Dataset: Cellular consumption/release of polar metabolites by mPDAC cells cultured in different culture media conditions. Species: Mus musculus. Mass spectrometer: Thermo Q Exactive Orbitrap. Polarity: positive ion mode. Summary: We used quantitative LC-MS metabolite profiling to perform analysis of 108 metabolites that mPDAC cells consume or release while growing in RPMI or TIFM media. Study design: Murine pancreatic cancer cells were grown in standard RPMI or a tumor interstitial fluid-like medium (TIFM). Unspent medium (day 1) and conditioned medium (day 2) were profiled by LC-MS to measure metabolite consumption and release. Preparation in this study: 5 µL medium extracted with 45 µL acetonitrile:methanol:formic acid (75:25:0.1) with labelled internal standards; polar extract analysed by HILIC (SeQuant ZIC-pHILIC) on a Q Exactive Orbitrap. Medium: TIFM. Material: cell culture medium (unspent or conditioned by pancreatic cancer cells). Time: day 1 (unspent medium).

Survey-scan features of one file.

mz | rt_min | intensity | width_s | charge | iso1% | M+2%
261.122 | 8.30 | 6.1e5 | 28 | - | - | -
391.285 | 8.30 | 1.8e5 | 24 | - | - | -
267.119 | 8.32 | 3.4e5 | 12 | - | - | -
226.046 | 8.32 | 2.1e5 | 19 | - | - | -
170.129 | 8.32 | 1.3e5 | 14 | - | - | -
336.327 | 8.32 | 8.3e4 | 8 | - | - | -
291.169 | 8.34 | 6.3e5 | 18 | - | - | -
305.177 | 8.34 | 4.4e5 | 20 | - | - | -
226.141 | 8.34 | 1.7e5 | 8 | - | - | -
249.137 | 8.34 | 1.5e5 | 5 | - | - | -
238.181 | 8.34 | 1.4e5 | 14 | - | - | -
315.159 | 8.38 | 3.6e5 | 18 | - | - | -
129.066 | 8.38 | 1.4e5 | 6 | - | - | -
98.818 | 8.38 | 1.3e5 | 7 | - | - | -
162.142 | 8.40 | 8.4e5 | 6 | - | - | -
118.089 | 8.40 | 2.2e5 | 9 | - | - | -
119.329 | 8.40 | 1.8e5 | 5 | - | - | -
159.518 | 8.42 | 8.4e5 | 7 | - | - | -
638.083 | 8.42 | 5.8e5 | 14 | - | - | -
165.626 | 8.42 | 2.4e5 | 17 | - | - | -
97.533 | 8.42 | 2.1e5 | 6 | - | - | -
221.126 | 8.44 | 7.4e5 | 17 | - | - | -
384.157 | 8.44 | 4.5e5 | 13 | - | - | -
159.461 | 8.44 | 4.5e5 | 14 | - | - | -
350.416 | 8.44 | 3.6e5 | 14 | - | - | -
256.783 | 8.44 | 3.3e5 | 14 | - | - | -
162.563 | 8.44 | 3.0e5 | 13 | - | - | -
92.482 | 8.44 | 2.6e5 | 13 | - | - | -
85.261 | 8.44 | 2.6e5 | 12 | - | - | -
158.611 | 8.44 | 2.6e5 | 15 | - | - | -
74.211 | 8.44 | 2.5e5 | 11 | - | - | -
127.087 | 8.44 | 2.4e5 | 44 | - | - | -
133.820 | 8.44 | 2.4e5 | 11 | - | - | -
74.216 | 8.44 | 2.3e5 | 14 | - | - | -
149.338 | 8.44 | 2.2e5 | 14 | - | - | -
211.763 | 8.44 | 2.1e5 | 10 | - | - | -
108.151 | 8.44 | 1.9e5 | 7 | - | - | -
523.459 | 8.46 | 4.3e5 | 14 | - | - | -
327.184 | 8.46 | 4.2e5 | 11 | - | - | -
753.778 | 8.46 | 4.1e5 | 8 | - | - | -
85.029 | 8.46 | 3.9e5 | 10 | - | - | -
192.273 | 8.46 | 3.9e5 | 13 | - | - | -
152.945 | 8.46 | 3.6e5 | 5 | - | - | -
197.556 | 8.46 | 3.5e5 | 14 | - | - | -
294.448 | 8.46 | 3.5e5 | 13 | - | - | -
384.585 | 8.46 | 3.5e5 | 11 | - | - | -
411.563 | 8.46 | 3.4e5 | 11 | - | - | -
250.890 | 8.46 | 3.2e5 | 15 | - | - | -
232.648 | 8.46 | 3.2e5 | 13 | - | - | -
188.445 | 8.46 | 3.1e5 | 15 | - | - | -
188.465 | 8.46 | 3.1e5 | 8 | - | - | -
136.105 | 8.46 | 3.0e5 | 11 | - | - | -
94.785 | 8.46 | 2.8e5 | 13 | - | - | -
88.789 | 8.46 | 2.7e5 | 10 | - | - | -
99.431 | 8.46 | 2.7e5 | 13 | - | - | -
146.713 | 8.46 | 2.7e5 | 13 | - | - | -
128.710 | 8.46 | 2.5e5 | 13 | - | - | -
79.115 | 8.46 | 2.5e5 | 11 | - | - | -
115.618 | 8.46 | 2.4e5 | 15 | - | - | -
111.505 | 8.46 | 2.4e5 | 10 | - | - | -
134.082 | 8.46 | 2.3e5 | 32 | - | - | -
455.315 | 8.46 | 2.2e5 | 12 | - | - | -
829.381 | 8.46 | 2.2e5 | 15 | - | - | -
106.000 | 8.46 | 2.2e5 | 15 | - | - | -
98.002 | 8.46 | 2.2e5 | 17 | - | - | -
93.455 | 8.46 | 2.1e5 | 11 | - | - | -
82.647 | 8.46 | 2.1e5 | 14 | - | - | -
94.340 | 8.46 | 2.0e5 | 13 | - | - | -
86.032 | 8.46 | 2.0e5 | 13 | - | - | -
90.458 | 8.46 | 2.0e5 | 14 | - | - | -
71.804 | 8.46 | 2.0e5 | 7 | - | - | -
72.699 | 8.46 | 2.0e5 | 8 | - | - | -
113.241 | 8.46 | 2.0e5 | 10 | - | - | -
81.207 | 8.46 | 1.9e5 | 15 | - | - | -
74.224 | 8.46 | 1.7e5 | 8 | - | - | -
553.869 | 8.48 | 5.6e5 | 6 | - | - | -
159.581 | 8.48 | 4.8e5 | 5 | - | - | -
102.092 | 8.48 | 3.6e5 | 13 | - | - | -
137.083 | 8.48 | 3.6e5 | 10 | - | - | -
301.950 | 8.48 | 3.3e5 | 11 | - | - | -
168.777 | 8.48 | 3.2e5 | 14 | - | - | -
586.854 | 8.48 | 3.0e5 | 14 | - | - | -
92.482 | 8.48 | 2.9e5 | 15 | - | - | -
133.074 | 8.48 | 2.7e5 | 12 | - | - | -
119.329 | 8.48 | 2.6e5 | 11 | - | - | -
121.901 | 8.48 | 2.6e5 | 12 | - | - | -
104.427 | 8.48 | 2.5e5 | 13 | - | - | -
312.402 | 8.48 | 2.4e5 | 13 | - | - | -
264.964 | 8.48 | 2.4e5 | 14 | - | - | -
109.809 | 8.48 | 2.4e5 | 12 | - | - | -
360.179 | 8.48 | 2.4e5 | 17 | - | - | -
88.810 | 8.48 | 2.3e5 | 14 | - | - | -
125.920 | 8.48 | 2.2e5 | 15 | - | - | -
74.852 | 8.48 | 2.2e5 | 14 | - | - | -
107.608 | 8.48 | 2.2e5 | 13 | - | - | -
506.433 | 8.48 | 2.1e5 | 13 | - | - | -
93.019 | 8.48 | 2.0e5 | 14 | - | - | -
109.254 | 8.48 | 1.9e5 | 12 | - | - | -
86.420 | 8.48 | 1.9e5 | 17 | - | - | -
138.449 | 8.48 | 1.9e5 | 8 | - | - | -
